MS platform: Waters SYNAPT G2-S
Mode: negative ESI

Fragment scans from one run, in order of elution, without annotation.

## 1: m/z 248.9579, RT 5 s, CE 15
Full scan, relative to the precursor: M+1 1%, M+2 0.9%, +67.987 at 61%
strong (>30%): 116.956 135.915 147.893 163.897 180.913 180.919 203.831 246.880

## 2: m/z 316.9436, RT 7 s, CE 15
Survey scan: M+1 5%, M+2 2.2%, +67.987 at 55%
strong (>30%): 85.029 112.988 154.945 208.864 226.870 228.871 228.890 280.790
medium (5-30%): 174.954 226.877

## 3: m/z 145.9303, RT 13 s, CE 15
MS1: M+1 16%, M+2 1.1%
strong (>30%): 99.848 102.970 107.808

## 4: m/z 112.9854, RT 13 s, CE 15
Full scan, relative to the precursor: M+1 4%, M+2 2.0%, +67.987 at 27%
strong (>30%): 69.777

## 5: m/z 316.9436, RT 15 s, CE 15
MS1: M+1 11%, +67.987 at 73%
strong (>30%): 115.058 178.013 202.986 208.865 209.864 227.874 228.873 252.874 295.324 307.339

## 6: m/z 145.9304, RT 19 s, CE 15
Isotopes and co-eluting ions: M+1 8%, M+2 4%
strong (>30%): 132.046

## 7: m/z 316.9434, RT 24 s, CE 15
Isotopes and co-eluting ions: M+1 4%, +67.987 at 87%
strong (>30%): 112.985 180.065 208.867 226.877
medium (5-30%): 130.963 186.823 209.864 210.879 273.858 273.881

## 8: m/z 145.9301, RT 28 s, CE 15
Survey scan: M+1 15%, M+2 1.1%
strong (>30%): 145.892

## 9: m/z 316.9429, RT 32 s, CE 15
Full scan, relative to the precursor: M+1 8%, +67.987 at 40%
strong (>30%): 138.908 163.895 206.896 208.865 227.875 227.881 228.885 248.902 299.803

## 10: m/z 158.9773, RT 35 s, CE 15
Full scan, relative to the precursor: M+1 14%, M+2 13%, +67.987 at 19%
strong (>30%): 70.996 86.994 87.995 114.990 115.988 116.951 142.887

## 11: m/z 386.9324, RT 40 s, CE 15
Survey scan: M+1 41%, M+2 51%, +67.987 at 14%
strong (>30%): 260.870 260.881
medium (5-30%): 118.941 176.898 178.894 201.779 242.876 254.854 262.864 276.854

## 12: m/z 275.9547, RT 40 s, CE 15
strong (>30%): 78.960 92.927 94.925 96.961 96.970 102.954 118.943 260.870
medium (5-30%): 214.859 214.869

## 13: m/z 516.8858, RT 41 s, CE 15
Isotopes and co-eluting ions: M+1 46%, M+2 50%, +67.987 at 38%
strong (>30%): 92.928 94.925
medium (5-30%): 96.922 150.885 152.885 210.835 236.853 266.800 268.796 292.823

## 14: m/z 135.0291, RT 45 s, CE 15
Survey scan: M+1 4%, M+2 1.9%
strong (>30%): 75.010

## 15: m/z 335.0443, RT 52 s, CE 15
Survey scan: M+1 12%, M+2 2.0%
strong (>30%): 167.020
medium (5-30%): 96.020 124.015 168.023
weak (<5%): 169.026

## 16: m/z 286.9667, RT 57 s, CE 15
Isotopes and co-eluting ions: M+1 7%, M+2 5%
strong (>30%): 124.015 167.020
weak (<5%): 69.009 85.030 96.020 96.959 97.007 127.955 168.017 168.024

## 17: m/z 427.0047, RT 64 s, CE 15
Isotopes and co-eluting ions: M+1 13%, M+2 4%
strong (>30%): 111.008 191.019
medium (5-30%): 85.030 96.960 129.018 218.986 232.033 323.001 365.005 383.100

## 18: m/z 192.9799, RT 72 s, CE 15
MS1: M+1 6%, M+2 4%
strong (>30%): 79.955 79.958 109.044 110.024 113.023 138.998 150.900 160.840 164.985 192.977

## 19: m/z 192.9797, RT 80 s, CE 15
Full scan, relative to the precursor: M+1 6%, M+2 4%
strong (>30%): 79.958 80.964 85.029 121.031 122.874 151.051 192.977
medium (5-30%): 136.993 164.985 192.983

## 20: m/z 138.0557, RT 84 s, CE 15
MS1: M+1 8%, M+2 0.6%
strong (>30%): 108.047 119.023 138.059

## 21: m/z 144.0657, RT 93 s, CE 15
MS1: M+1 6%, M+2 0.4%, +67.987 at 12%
strong (>30%): 101.062

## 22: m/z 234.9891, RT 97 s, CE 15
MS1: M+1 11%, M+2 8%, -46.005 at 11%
strong (>30%): 140.011
medium (5-30%): 139.003 155.036 167.024 197.093
weak (<5%): 111.009 115.007 153.021 160.893 173.130

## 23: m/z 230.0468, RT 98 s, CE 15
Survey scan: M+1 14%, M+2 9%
strong (>30%): 102.056 108.045 135.060 140.966 143.117 145.097 146.102 153.886 166.864 190.109

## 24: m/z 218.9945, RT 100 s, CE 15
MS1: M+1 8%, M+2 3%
strong (>30%): 123.009 124.016 139.038
medium (5-30%): 95.013 121.029 124.065 125.017 157.075 158.079 218.993

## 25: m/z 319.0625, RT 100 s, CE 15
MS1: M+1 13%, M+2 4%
strong (>30%): 73.031 111.044 127.037 136.035 175.025 179.044 194.973 251.075 255.085 319.061

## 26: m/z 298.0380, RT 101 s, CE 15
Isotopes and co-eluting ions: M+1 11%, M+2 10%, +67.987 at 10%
strong (>30%): 78.986 81.036 123.009 126.056 128.037 138.030 145.097 167.079 181.037 243.134

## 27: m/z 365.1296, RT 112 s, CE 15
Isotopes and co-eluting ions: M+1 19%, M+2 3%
strong (>30%): 160.040
medium (5-30%): 130.066 156.080 161.043 183.092 217.095 245.091 246.091 321.056 322.056

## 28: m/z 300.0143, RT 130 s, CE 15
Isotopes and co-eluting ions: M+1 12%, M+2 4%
strong (>30%): 119.050 124.007 148.076 176.070 223.058 231.041
medium (5-30%): 79.958 173.035 220.061 221.065

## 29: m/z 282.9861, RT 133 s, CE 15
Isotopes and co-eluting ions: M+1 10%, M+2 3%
strong (>30%): 102.948 118.945 147.043 159.042 160.037 163.088 185.889 203.032 239.001 282.985

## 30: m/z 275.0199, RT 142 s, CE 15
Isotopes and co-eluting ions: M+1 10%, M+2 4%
strong (>30%): 134.037 135.045 136.051 195.064
medium (5-30%): 79.957 119.049 149.061 151.075 179.030 275.021

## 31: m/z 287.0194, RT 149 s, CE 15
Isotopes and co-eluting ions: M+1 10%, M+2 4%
strong (>30%): 163.075 207.065
medium (5-30%): 122.037 135.044 164.079 208.068 209.080 287.019
weak (<5%): 109.029 161.059

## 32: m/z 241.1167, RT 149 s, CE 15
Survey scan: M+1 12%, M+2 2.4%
strong (>30%): 161.023
medium (5-30%): 133.029 145.061 162.026 165.055
weak (<5%): 122.035 123.045 127.050 128.035 162.055

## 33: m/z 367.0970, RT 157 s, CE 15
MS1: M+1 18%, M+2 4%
strong (>30%): 134.037 168.101 173.044 193.049 288.120 290.137
medium (5-30%): 93.034 159.044 289.124 367.099

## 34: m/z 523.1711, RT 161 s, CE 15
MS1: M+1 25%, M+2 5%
strong (>30%): 347.145 523.170
medium (5-30%): 113.024 147.044 165.054 348.148
weak (<5%): 85.029 129.034 175.022 406.467

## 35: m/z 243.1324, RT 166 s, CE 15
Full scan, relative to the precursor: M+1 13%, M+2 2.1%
strong (>30%): 109.040 114.093 127.047 128.032 145.071 163.076 163.081 168.084 181.133 228.040

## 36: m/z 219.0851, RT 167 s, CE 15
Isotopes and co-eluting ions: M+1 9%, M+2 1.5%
strong (>30%): 107.050 129.091
medium (5-30%): 109.067 111.993 122.939 130.094 135.032 150.056 160.051 207.035

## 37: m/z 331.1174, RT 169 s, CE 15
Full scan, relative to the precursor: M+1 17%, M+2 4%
strong (>30%): 331.118
medium (5-30%): 301.076
weak (<5%): 96.959 128.953 176.048 181.015 219.097 301.081 302.073 306.715

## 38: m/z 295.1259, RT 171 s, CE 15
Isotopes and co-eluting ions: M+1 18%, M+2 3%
strong (>30%): 200.058 215.081
medium (5-30%): 135.045 152.084 165.054 183.080 201.060 202.027 205.970 219.068

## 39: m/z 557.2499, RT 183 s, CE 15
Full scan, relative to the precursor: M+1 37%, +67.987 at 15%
strong (>30%): 301.067 381.023 477.095
medium (5-30%): 113.024 242.058 286.044 302.071 382.026 383.020 557.245

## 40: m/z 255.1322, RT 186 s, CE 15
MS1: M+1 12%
strong (>30%): 127.051 145.061
medium (5-30%): 64.092 101.074 109.042 128.033 132.902 146.065 153.114 187.037

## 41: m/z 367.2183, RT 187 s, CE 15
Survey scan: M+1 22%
strong (>30%): 267.129 288.121
medium (5-30%): 134.020 136.039 139.032 146.036 159.044 160.050 187.041 289.123

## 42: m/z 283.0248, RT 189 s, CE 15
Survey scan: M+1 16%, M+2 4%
strong (>30%): 160.052 188.047 203.070
medium (5-30%): 145.028 159.043 161.057 189.050 204.072
weak (<5%): 146.037 161.063

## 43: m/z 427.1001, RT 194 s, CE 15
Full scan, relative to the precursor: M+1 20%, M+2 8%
strong (>30%): 347.145 427.100
medium (5-30%): 122.037 165.055 348.149
weak (<5%): 129.036 147.044 179.069 332.122 349.150

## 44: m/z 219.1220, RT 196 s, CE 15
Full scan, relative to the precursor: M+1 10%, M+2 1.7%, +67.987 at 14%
strong (>30%): 99.084 109.065 124.013 124.019 134.058 135.080 145.031 177.054 177.087 201.110

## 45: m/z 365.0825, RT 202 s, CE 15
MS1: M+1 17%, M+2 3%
strong (>30%): 202.025
medium (5-30%): 158.036 159.045 203.029 365.082
weak (<5%): 158.040 159.040 171.045 193.085 201.054

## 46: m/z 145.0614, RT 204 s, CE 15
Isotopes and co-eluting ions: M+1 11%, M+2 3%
strong (>30%): 56.339 99.923

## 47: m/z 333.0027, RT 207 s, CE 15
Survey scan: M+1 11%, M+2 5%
strong (>30%): 253.048
medium (5-30%): 254.052
weak (<5%): 132.020 135.009 208.049 209.060 224.046 225.053 253.108 255.052

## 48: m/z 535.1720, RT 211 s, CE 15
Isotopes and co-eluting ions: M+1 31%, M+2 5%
strong (>30%): 122.033 161.059 265.113 265.122 291.158 359.152 401.171 453.166 491.120 535.176

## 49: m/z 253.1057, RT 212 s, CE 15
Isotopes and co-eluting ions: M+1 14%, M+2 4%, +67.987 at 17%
strong (>30%): 135.045 145.062 170.059 175.040 191.108 209.080 225.046 225.105
medium (5-30%): 143.116 168.025

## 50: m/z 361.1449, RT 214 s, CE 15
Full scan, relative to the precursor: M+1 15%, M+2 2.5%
strong (>30%): 185.116 268.035 283.058 361.143
medium (5-30%): 113.025 167.111 219.064 240.042 241.044 241.073

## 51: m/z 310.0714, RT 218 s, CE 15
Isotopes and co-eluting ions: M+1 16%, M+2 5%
strong (>30%): 214.073 229.085 229.095 233.081
medium (5-30%): 130.968 160.037 193.123 199.037 212.049 214.062

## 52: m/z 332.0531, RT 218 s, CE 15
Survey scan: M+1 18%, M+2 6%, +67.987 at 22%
strong (>30%): 149.024 253.047 255.064
medium (5-30%): 95.049 122.039 136.936 223.866 225.864 253.055 256.066

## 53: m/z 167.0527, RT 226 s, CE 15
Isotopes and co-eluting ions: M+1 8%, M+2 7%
strong (>30%): 140.050
medium (5-30%): 89.039 114.037 141.054 147.026
weak (<5%): 68.998 121.030

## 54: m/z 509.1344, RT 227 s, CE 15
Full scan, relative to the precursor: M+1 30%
strong (>30%): 265.055 327.026
medium (5-30%): 87.008 154.068 221.065 243.073 312.061 351.990 431.034 437.047

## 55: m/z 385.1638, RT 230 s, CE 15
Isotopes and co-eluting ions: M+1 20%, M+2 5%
strong (>30%): 385.163
medium (5-30%): 96.960
weak (<5%): 79.957 98.955 310.903

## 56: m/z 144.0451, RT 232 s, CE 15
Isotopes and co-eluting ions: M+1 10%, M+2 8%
strong (>30%): 115.043 144.046

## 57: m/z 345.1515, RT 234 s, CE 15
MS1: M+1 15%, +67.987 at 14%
strong (>30%): 345.151
medium (5-30%): 113.023
weak (<5%): 110.934 141.089 148.054 157.015 173.049 175.022 285.131 334.730

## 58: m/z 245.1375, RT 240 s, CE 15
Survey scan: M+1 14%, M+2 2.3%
strong (>30%): 79.957 110.989 116.928 122.040 135.045 137.022 139.111 156.147 163.040 164.080

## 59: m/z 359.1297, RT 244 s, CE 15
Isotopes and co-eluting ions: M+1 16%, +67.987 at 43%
strong (>30%): 183.102
medium (5-30%): 85.029 150.091 184.106 213.963 215.114 243.117 267.075 288.141 315.129

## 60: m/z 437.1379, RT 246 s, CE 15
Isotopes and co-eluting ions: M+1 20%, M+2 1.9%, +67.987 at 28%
strong (>30%): 85.030 87.011 113.025 133.030 181.003 217.123 260.060 361.156 392.121 409.878

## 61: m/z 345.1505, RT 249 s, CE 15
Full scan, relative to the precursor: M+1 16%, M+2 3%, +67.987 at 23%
strong (>30%): 87.012 94.029 142.094 147.045 187.110 209.077 220.137 271.170 281.042
medium (5-30%): 184.087

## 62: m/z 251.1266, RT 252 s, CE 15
strong (>30%): 136.016 137.026 180.048 204.979
medium (5-30%): 135.084 162.034 164.041

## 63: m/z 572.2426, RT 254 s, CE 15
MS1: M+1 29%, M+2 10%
strong (>30%): 572.243
medium (5-30%): 96.960
weak (<5%): 104.955 443.786 483.243 564.431

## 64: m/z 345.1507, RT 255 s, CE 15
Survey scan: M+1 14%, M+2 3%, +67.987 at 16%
strong (>30%): 209.079 345.151
medium (5-30%): 137.060 139.077 141.092 163.074 165.093 225.043 270.036 331.190

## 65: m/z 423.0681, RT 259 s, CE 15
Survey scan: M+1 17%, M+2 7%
strong (>30%): 136.016 151.039 343.114 423.068
medium (5-30%): 137.023 152.042 344.116
weak (<5%): 92.027 108.022 135.044

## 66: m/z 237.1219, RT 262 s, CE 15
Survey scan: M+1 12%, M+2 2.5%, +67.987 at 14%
strong (>30%): 195.112
medium (5-30%): 94.894 150.912 164.103 195.243 196.115 237.120
weak (<5%): 162.892 221.856 234.128

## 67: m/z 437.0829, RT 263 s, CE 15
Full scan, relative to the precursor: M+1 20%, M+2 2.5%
strong (>30%): 108.022 136.019 137.022 151.039 161.071 187.005 207.855 358.209 371.091 437.079

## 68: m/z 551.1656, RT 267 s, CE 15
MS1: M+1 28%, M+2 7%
strong (>30%): 130.892 179.961 187.007 239.895 307.184 343.950 375.135 377.056 434.699 551.159

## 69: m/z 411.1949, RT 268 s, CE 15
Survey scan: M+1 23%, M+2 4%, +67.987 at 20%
strong (>30%): 126.971 179.032 212.039 235.096 236.072 262.119 273.241 296.965 345.147 347.907

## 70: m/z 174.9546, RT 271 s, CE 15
strong (>30%): 58.953 80.868 86.977 117.035 130.965

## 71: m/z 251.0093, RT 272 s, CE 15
strong (>30%): 82.029 107.050 113.063 121.027 121.031 128.032 149.061 161.024 227.043

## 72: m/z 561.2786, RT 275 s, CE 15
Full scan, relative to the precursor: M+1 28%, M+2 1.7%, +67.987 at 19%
strong (>30%): 269.148
medium (5-30%): 127.050 145.062 207.149 225.159 251.139 252.142 270.151 561.279
weak (<5%): 219.061

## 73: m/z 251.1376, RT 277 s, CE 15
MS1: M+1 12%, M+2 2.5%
strong (>30%): 79.958 128.035 175.037 188.046 189.058
medium (5-30%): 134.032

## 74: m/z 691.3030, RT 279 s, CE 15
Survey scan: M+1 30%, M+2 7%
strong (>30%): 345.151
medium (5-30%): 346.154
weak (<5%): 113.024 347.156

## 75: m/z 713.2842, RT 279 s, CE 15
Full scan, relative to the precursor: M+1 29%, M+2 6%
strong (>30%): 345.151 713.284
medium (5-30%): 346.154
weak (<5%): 75.008 113.024 285.134 347.159

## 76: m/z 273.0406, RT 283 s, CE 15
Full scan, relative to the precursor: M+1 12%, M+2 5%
strong (>30%): 135.044 163.039
medium (5-30%): 164.042 178.063 193.086 194.089
weak (<5%): 107.050 136.044 136.050 179.066

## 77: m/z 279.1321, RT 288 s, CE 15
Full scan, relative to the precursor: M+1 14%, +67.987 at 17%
strong (>30%): 108.045 279.133
medium (5-30%): 109.049 129.033 130.044 139.040 168.999 232.926 237.120 237.127

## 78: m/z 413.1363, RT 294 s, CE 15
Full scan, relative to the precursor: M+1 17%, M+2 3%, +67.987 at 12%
strong (>30%): 345.151
medium (5-30%): 113.025 346.155
weak (<5%): 75.009 85.030 87.009 157.014 285.131 347.159 367.133

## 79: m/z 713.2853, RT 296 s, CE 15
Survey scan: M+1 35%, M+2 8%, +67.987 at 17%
strong (>30%): 345.151 713.284
medium (5-30%): 346.154
weak (<5%): 75.009 85.029 113.024 327.141 347.156 367.131

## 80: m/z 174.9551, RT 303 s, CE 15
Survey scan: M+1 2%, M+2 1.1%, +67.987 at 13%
strong (>30%): 102.972 118.967 162.347

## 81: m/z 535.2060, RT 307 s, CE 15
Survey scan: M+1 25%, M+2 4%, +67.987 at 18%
strong (>30%): 359.179 535.206
medium (5-30%): 150.069 162.070 163.076 341.167 344.155 358.170 360.182
weak (<5%): 345.156

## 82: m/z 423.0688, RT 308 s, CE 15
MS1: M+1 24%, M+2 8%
strong (>30%): 136.016 151.039 343.114 423.069
medium (5-30%): 92.027 137.023 218.129 219.137 263.125 344.117

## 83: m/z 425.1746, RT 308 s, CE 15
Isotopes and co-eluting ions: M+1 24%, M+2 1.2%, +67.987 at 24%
strong (>30%): 136.016 151.039 219.138 263.126 344.116
medium (5-30%): 137.021 149.060 343.113 345.119 425.173

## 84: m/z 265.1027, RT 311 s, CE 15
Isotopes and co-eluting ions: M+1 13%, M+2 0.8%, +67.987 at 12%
strong (>30%): 165.053
medium (5-30%): 59.013 118.108 151.111 166.058 175.071 178.906 219.100 223.074 265.101

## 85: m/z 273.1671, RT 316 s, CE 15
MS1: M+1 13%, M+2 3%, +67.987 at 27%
strong (>30%): 76.970 121.029 130.041 135.048 139.109 185.885 208.865 211.129 215.102 237.151

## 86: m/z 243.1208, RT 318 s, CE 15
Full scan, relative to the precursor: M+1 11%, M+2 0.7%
strong (>30%): 164.085 165.052 199.131
medium (5-30%): 109.024 147.045 197.119 199.037 200.045 208.870 225.108

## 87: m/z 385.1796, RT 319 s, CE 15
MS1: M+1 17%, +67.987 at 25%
strong (>30%): 385.181
medium (5-30%): 101.940 194.904 202.090 211.888 250.053 262.105 273.064 318.134 325.794

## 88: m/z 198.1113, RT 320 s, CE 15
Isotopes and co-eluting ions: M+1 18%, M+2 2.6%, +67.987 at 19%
strong (>30%): 90.079 147.889 147.894 155.103 156.101

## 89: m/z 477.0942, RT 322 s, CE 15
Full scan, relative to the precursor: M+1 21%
strong (>30%): 301.067 477.093
medium (5-30%): 151.004 164.010 200.045 227.033 242.053 286.042 302.070 415.094

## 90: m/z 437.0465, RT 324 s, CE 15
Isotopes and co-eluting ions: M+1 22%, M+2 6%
strong (>30%): 297.072 437.047
medium (5-30%): 101.024 108.021 109.030 261.074 298.076 327.083 328.089 357.091

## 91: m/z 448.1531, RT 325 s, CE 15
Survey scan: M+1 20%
strong (>30%): 272.126
medium (5-30%): 159.045 273.129
weak (<5%): 85.029 129.020 146.036 175.022 187.037 230.118 448.154

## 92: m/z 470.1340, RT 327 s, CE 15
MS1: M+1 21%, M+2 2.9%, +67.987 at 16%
strong (>30%): 272.123 470.134
medium (5-30%): 85.030 187.037 204.148 206.094 253.172 271.119 271.869 273.129

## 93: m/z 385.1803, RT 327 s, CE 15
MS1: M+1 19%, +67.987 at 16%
strong (>30%): 113.024 181.051 207.857 225.867 227.882 323.800 385.176
medium (5-30%): 101.940 305.850 342.144

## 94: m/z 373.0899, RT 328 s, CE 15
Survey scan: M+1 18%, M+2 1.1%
strong (>30%): 216.115 373.092
medium (5-30%): 154.023 163.075 221.076 231.135 232.138 245.080 277.060 329.094

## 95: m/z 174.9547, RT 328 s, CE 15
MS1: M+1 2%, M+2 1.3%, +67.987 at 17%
strong (>30%): 80.111 131.258 133.967

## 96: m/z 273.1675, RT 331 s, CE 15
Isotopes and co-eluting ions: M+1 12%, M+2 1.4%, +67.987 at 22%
strong (>30%): 131.908 136.050 141.939 147.085 153.093 162.092 162.127 163.114 210.969 273.164

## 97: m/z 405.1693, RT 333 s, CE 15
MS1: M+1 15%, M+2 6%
strong (>30%): 83.050 111.082 128.065 142.095 175.075 230.028 231.936 266.814 333.116 333.178

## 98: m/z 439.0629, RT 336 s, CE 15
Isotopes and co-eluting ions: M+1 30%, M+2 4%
strong (>30%): 359.107 439.064
medium (5-30%): 68.998 124.015 137.024 143.052 147.043 149.060 219.135 360.111

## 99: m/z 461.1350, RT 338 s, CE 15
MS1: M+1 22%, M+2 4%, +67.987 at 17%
strong (>30%): 149.060 461.135
medium (5-30%): 150.066 218.129 262.118 285.108 285.113 286.111
weak (<5%): 113.025 121.064

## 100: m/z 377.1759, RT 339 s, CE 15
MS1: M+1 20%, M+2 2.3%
strong (>30%): 265.057 377.176
medium (5-30%): 142.064 170.062 197.069 201.145 202.154 218.128 221.065 265.066
